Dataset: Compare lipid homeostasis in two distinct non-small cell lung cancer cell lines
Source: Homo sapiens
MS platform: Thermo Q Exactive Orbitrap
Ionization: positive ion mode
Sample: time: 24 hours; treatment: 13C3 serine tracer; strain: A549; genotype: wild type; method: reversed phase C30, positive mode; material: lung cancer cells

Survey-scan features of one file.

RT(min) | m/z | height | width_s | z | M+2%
26.69 | 789.613 | 2.1e5 | 8 | - | -
26.69 | 709.613 | 1.4e5 | 13 | - | -
26.71 | 439.231 | 2.4e5 | 60 | - | -
26.71 | 724.729 | 2.0e5 | 6 | - | -
26.71 | 424.212 | 1.6e5 | 23 | - | -
26.71 | 255.232 | 1.6e5 | 9 | - | -
26.72 | 1021.833 | 1.8e5 | 15 | - | -
26.72 | 881.659 | 1.8e5 | 16 | - | -
26.74 | 763.704 | 2.4e5 | 46 | - | -
26.74 | 554.348 | 2.1e5 | 9 | - | -
26.74 | 999.923 | 1.7e5 | 8 | - | -
26.74 | 643.578 | 1.4e5 | 13 | - | -
26.74 | 283.175 | 1.4e5 | 18 | - | -
26.75 | 773.731 | 2.1e5 | 14 | - | -
26.75 | 452.243 | 2.0e5 | 27 | - | -
26.75 | 723.533 | 1.6e5 | 5 | - | -
26.75 | 422.325 | 1.5e5 | 7 | - | -
26.77 | 715.633 | 3.2e5 | 12 | - | -
26.77 | 577.448 | 2.7e5 | 9 | 2 | -
26.77 | 433.343 | 2.0e5 | 21 | - | -
26.77 | 694.496 | 1.7e5 | 6 | - | -
26.77 | 922.880 | 1.7e5 | 5 | - | -
26.77 | 269.247 | 1.5e5 | 35 | - | -
26.77 | 439.212 | 1.4e5 | 10 | - | -
26.78 | 757.697 | 2.5e5 | 28 | - | -
26.78 | 736.542 | 1.9e5 | 9 | - | -
26.78 | 921.700 | 1.9e5 | 18 | - | -
26.78 | 490.384 | 1.7e5 | 17 | - | -
26.79 | 260.157 | 2.0e5 | 51 | - | -
26.79 | 1062.943 | 1.9e5 | 5 | - | -
26.79 | 548.928 | 1.9e5 | 24 | - | -
26.79 | 719.674 | 1.8e5 | 8 | - | -
26.82 | 743.720 | 2.3e5 | 31 | - | -
26.82 | 606.970 | 2.1e5 | 17 | - | -
26.82 | 537.506 | 1.9e5 | 12 | - | -
26.82 | 802.702 | 1.6e5 | 6 | - | -
26.84 | 1036.925 | 3.6e5 | 5 | - | -
26.84 | 710.517 | 2.6e5 | 41 | - | -
26.84 | 433.278 | 1.9e5 | 26 | - | -
26.85 | 734.696 | 2.1e5 | 44 | - | -
26.85 | 533.231 | 2.0e5 | 16 | - | -
26.87 | 492.332 | 3.0e5 | 7 | - | -
26.87 | 720.512 | 1.6e5 | 5 | - | -
26.87 | 677.692 | 1.5e5 | 12 | - | -
26.87 | 349.237 | 1.5e5 | 10 | - | -
26.88 | 315.253 | 1.8e5 | 48 | - | -
26.88 | 1247.166 | 1.7e5 | 23 | - | -
26.88 | 312.326 | 1.6e5 | 19 | - | -
26.88 | 802.737 | 1.6e5 | 6 | - | -
26.89 | 396.420 | 1.4e5 | 3 | - | -
26.91 | 697.586 | 1.7e5 | 8 | - | -
26.91 | 592.460 | 1.5e5 | 9 | - | -
26.92 | 1026.954 | 2.4e5 | 20 | - | -
26.92 | 338.175 | 1.6e5 | 96 | - | -
26.92 | 356.279 | 1.5e5 | 12 | - | -
26.92 | 284.266 | 1.5e5 | 24 | - | -
26.94 | 755.742 | 2.2e5 | 15 | - | -
26.94 | 235.067 | 2.1e5 | 47 | - | -
26.94 | 483.272 | 2.0e5 | 55 | - | -
26.94 | 696.647 | 1.9e5 | 13 | - | -
26.94 | 801.727 | 1.9e5 | 6 | - | -
26.94 | 716.638 | 1.6e5 | 14 | - | -
26.94 | 384.274 | 1.6e5 | 49 | - | -
26.94 | 651.641 | 1.6e5 | 6 | - | -
26.95 | 330.162 | 2.0e5 | 95 | - | -
26.95 | 542.338 | 1.9e5 | 41 | - | -
26.96 | 998.922 | 2.3e5 | 38 | - | -
26.96 | 405.227 | 2.1e5 | 37 | - | -
26.96 | 722.527 | 2.0e5 | 13 | - | -
26.98 | 812.705 | 2.4e5 | 18 | - | -
26.98 | 815.735 | 2.0e5 | 11 | - | -
26.98 | 736.544 | 1.9e5 | 9 | - | -
26.99 | 444.280 | 2.0e5 | 20 | - | -
26.99 | 466.380 | 2.0e5 | 61 | - | -
27.01 | 1056.965 | 3.4e5 | 23 | - | -
27.01 | 799.739 | 2.7e5 | 20 | - | -
27.01 | 724.729 | 2.5e5 | 35 | - | -
27.01 | 1044.955 | 2.4e5 | 34 | - | -
27.01 | 781.692 | 1.9e5 | 14 | - | -
27.01 | 773.730 | 1.9e5 | 13 | - | -
27.02 | 1008.964 | 2.3e5 | 17 | - | -
27.02 | 399.347 | 1.7e5 | 9 | - | -
27.02 | 726.611 | 1.5e5 | 6 | - | -
27.02 | 442.301 | 1.4e5 | 9 | - | -
27.05 | 1014.916 | 3.4e5 | 8 | - | -
27.05 | 709.613 | 2.2e5 | 11 | - | -
27.05 | 613.567 | 1.4e5 | 11 | - | -
27.06 | 996.913 | 2.6e5 | 23 | - | -
27.06 | 519.908 | 1.9e5 | 5 | - | -
27.06 | 851.621 | 1.8e5 | 13 | - | -
27.06 | 789.725 | 1.7e5 | 13 | - | -
27.06 | 300.290 | 1.5e5 | 12 | - | -
27.08 | 646.633 | 3.8e5 | 5 | - | -
27.08 | 577.949 | 2.0e5 | 9 | - | -
27.08 | 776.685 | 1.7e5 | 5 | - | -
27.09 | 331.217 | 1.8e5 | 38 | - | -
27.09 | 694.496 | 1.7e5 | 17 | - | -
27.11 | 715.598 | 3.2e5 | 90 | - | -
27.11 | 962.735 | 2.3e5 | 12 | - | -
27.11 | 297.082 | 2.0e5 | 17 | - | -
27.11 | 815.736 | 2.0e5 | 25 | - | -
27.11 | 433.343 | 2.0e5 | 11 | - | -
27.11 | 1110.977 | 1.8e5 | 15 | - | -
27.11 | 643.578 | 1.7e5 | 17 | - | -
27.11 | 251.185 | 1.7e5 | 4 | - | -
27.12 | 442.337 | 3.4e5 | 13 | - | -
27.12 | 281.247 | 1.5e5 | 7 | - | -
27.14 | 434.274 | 3.7e5 | 13 | - | -
27.14 | 470.332 | 1.8e5 | 27 | - | -
27.14 | 798.690 | 1.8e5 | 7 | - | -
27.14 | 263.157 | 1.7e5 | 14 | - | -
27.14 | 457.241 | 1.6e5 | 12 | - | -
27.14 | 396.420 | 1.5e5 | 7 | - | -
27.14 | 403.340 | 1.5e5 | 7 | - | -
27.15 | 688.605 | 1.5e5 | 10 | - | -
27.16 | 548.426 | 4.1e5 | 3 | 2 | -
27.16 | 279.159 | 2.5e5 | 18 | - | -
27.16 | 755.742 | 1.6e5 | 26 | - | -
27.16 | 660.631 | 1.5e5 | 13 | - | -
27.16 | 384.207 | 1.4e5 | 10 | - | -
27.18 | 1014.915 | 3.7e5 | 5 | - | -
27.18 | 439.231 | 2.9e5 | 47 | - | -
27.18 | 555.251 | 2.3e5 | 38 | - | -
27.18 | 458.362 | 1.6e5 | 9 | - | -
27.19 | 551.241 | 2.1e5 | 33 | - | -
27.19 | 388.219 | 1.5e5 | 16 | - | -
27.21 | 996.913 | 2.6e5 | 6 | - | -
27.21 | 921.700 | 2.2e5 | 30 | - | -
27.21 | 387.345 | 1.5e5 | 20 | - | -
27.22 | 998.923 | 3.1e5 | 18 | 1 | -
27.22 | 635.489 | 1.9e5 | 10 | - | -
27.24 | 990.938 | 4.0e5 | 26 | 1 | -
27.25 | 722.527 | 2.6e5 | 32 | - | -
27.25 | 791.735 | 2.5e5 | 20 | - | -
27.25 | 773.691 | 2.4e5 | 50 | - | -
27.25 | 283.282 | 1.7e5 | 73 | - | -
27.26 | 479.392 | 1.5e5 | 22 | - | -
27.28 | 904.694 | 4.8e5 | 9 | 1 | -
27.28 | 660.603 | 4.7e5 | 19 | - | -
27.28 | 651.667 | 3.1e5 | 29 | - | -
27.28 | 757.697 | 2.7e5 | 23 | - | -
27.28 | 509.475 | 2.6e5 | 44 | - | -
27.28 | 962.736 | 2.6e5 | 9 | - | -
27.28 | 585.536 | 2.5e5 | 7 | - | -
27.28 | 651.641 | 2.5e5 | 20 | - | -
27.28 | 537.506 | 2.4e5 | 20 | - | -
27.28 | 1007.863 | 2.4e5 | 13 | - | -
27.28 | 763.703 | 2.4e5 | 19 | - | -
27.28 | 786.708 | 2.1e5 | 6 | - | -
27.28 | 712.642 | 2.1e5 | 55 | - | -
27.28 | 615.487 | 1.8e5 | 18 | - | -
27.28 | 542.390 | 1.7e5 | 8 | - | -
27.28 | 300.232 | 1.6e5 | 8 | - | -
27.28 | 233.111 | 1.4e5 | 18 | - | -
27.28 | 614.448 | 1.4e5 | 7 | - | -
27.29 | 776.685 | 2.5e5 | 12 | - | -
27.29 | 433.343 | 1.7e5 | 15 | - | -
27.31 | 1110.977 | 3.5e5 | 6 | - | -
27.31 | 424.212 | 2.0e5 | 37 | - | -
27.31 | 799.738 | 1.8e5 | 15 | - | -
27.31 | 705.660 | 1.6e5 | 15 | - | -
27.32 | 723.708 | 2.5e5 | 10 | - | -
27.32 | 677.692 | 2.1e5 | 7 | - | -
27.32 | 696.649 | 2.1e5 | 5 | - | -
27.32 | 514.306 | 1.6e5 | 5 | - | -
27.33 | 1084.961 | 2.9e5 | 12 | - | -
27.33 | 609.593 | 2.6e5 | 60 | - | -
27.33 | 223.064 | 1.7e5 | 45 | - | -
27.33 | 433.278 | 1.6e5 | 16 | - | -
27.33 | 464.300 | 1.6e5 | 8 | - | -
27.35 | 801.727 | 2.0e5 | 17 | - | -
27.35 | 674.506 | 1.9e5 | 7 | - | -
27.36 | 715.634 | 2.5e5 | 19 | - | -
27.36 | 813.716 | 2.1e5 | 55 | - | -
27.36 | 606.468 | 1.9e5 | 28 | - | -
27.36 | 789.726 | 1.9e5 | 11 | - | -
27.38 | 577.950 | 2.1e5 | 9 | - | -
27.38 | 326.313 | 2.0e5 | 37 | - | -
27.38 | 330.162 | 1.9e5 | 30 | - | -
27.38 | 1247.164 | 1.4e5 | 12 | - | -
27.39 | 1085.966 | 2.6e5 | 9 | - | -
27.39 | 1269.142 | 2.0e5 | 12 | - | -
27.41 | 905.699 | 1.7e5 | 9 | - | -
27.42 | 441.297 | 2.2e5 | 30 | 1 | -
27.42 | 498.285 | 1.7e5 | 9 | - | -
27.42 | 694.718 | 1.7e5 | 9 | - | -
27.42 | 1008.964 | 1.6e5 | 20 | - | -
27.42 | 439.211 | 1.5e5 | 8 | - | -
27.43 | 404.245 | 1.8e5 | 11 | - | -
27.45 | 635.489 | 2.4e5 | 9 | - | -
27.45 | 664.510 | 1.9e5 | 33 | - | -
27.46 | 987.888 | 3.6e5 | 67 | - | -
27.46 | 452.243 | 2.7e5 | 17 | - | -
27.46 | 732.546 | 2.0e5 | 17 | - | -
27.46 | 554.348 | 1.9e5 | 46 | - | -
27.46 | 743.720 | 1.7e5 | 18 | - | -
27.46 | 389.382 | 1.4e5 | 8 | - | -
27.46 | 318.191 | 1.4e5 | 15 | - | -
27.48 | 950.913 | 2.3e5 | 10 | - | -
27.48 | 1246.163 | 2.1e5 | 26 | - | -
